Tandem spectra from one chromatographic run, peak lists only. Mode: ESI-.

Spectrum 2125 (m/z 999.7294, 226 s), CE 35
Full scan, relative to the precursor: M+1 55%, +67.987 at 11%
strong (>30%): 329.232 255.231
medium (5-30%): 838.042 907.194 641.458 311.221 647.275 176.099 154.113 157.835 104.053 101.130 115.135

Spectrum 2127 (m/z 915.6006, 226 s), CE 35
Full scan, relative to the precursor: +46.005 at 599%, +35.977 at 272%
strong (>30%): 398.125 738.538 648.019 165.877 288.830 134.023

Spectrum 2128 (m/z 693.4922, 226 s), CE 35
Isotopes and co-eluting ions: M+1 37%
strong (>30%): 662.594 91.920 464.045 283.955 629.328 664.646 349.361 98.133

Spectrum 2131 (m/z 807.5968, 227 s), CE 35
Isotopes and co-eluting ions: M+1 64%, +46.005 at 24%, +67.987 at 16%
strong (>30%): 807.596
medium (5-30%): 158.975 761.420 629.522 761.619 100.933 326.159 115.920 786.563 404.868 276.904 718.835 624.639 241.117 448.412 144.097 130.104 131.085

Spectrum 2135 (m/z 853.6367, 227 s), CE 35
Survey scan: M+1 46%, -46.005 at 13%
strong (>30%): 853.637
medium (5-30%): 125.096 255.231 522.499 593.145 783.658 387.900 270.773 247.259 110.861 116.004 108.095 103.053 94.100

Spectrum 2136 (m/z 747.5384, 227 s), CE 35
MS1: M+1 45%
strong (>30%): 747.537
medium (5-30%): 295.228 161.953 298.102 293.814 125.096 184.155 163.212 86.080

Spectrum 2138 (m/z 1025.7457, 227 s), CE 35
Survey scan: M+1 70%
strong (>30%): 281.247 329.232
medium (5-30%): 829.197 503.082 163.874 312.888 147.038 126.069 135.020 131.176 110.007

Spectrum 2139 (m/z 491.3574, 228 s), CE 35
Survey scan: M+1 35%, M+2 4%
strong (>30%): 351.198 100.933 89.024 216.241 286.214 286.795 165.986

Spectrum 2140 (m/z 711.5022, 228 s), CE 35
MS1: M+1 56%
strong (>30%): 281.249 647.340 378.791 521.198 312.673 99.009
medium (5-30%): 484.471 211.838

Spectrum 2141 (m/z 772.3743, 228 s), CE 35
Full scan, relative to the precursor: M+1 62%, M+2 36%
strong (>30%): 158.975 100.933 462.285 594.382 726.478 115.920
medium (5-30%): 326.262 276.860 479.060 564.137 286.022 327.994 417.359 209.016 137.985 142.818 112.895 93.078

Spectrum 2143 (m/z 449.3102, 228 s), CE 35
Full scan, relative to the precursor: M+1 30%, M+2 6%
strong (>30%): 407.351 139.076 341.304
medium (5-30%): 293.258 83.050 309.717 127.039 181.154 133.075

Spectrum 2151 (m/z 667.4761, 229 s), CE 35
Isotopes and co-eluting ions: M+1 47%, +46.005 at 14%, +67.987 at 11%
strong (>30%): 449.992 279.170 379.062 126.916 238.237 150.169 284.762

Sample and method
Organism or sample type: Homo sapiens
Mass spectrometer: Obitrap ID-X Tribrid
Method: HILIC, negative ESI, metabolomics
Time: 2-10 days (fresh, pre-placement)
Decomposition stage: Fresh
Clinical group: deceased body donor
Material: tibial bone
Study: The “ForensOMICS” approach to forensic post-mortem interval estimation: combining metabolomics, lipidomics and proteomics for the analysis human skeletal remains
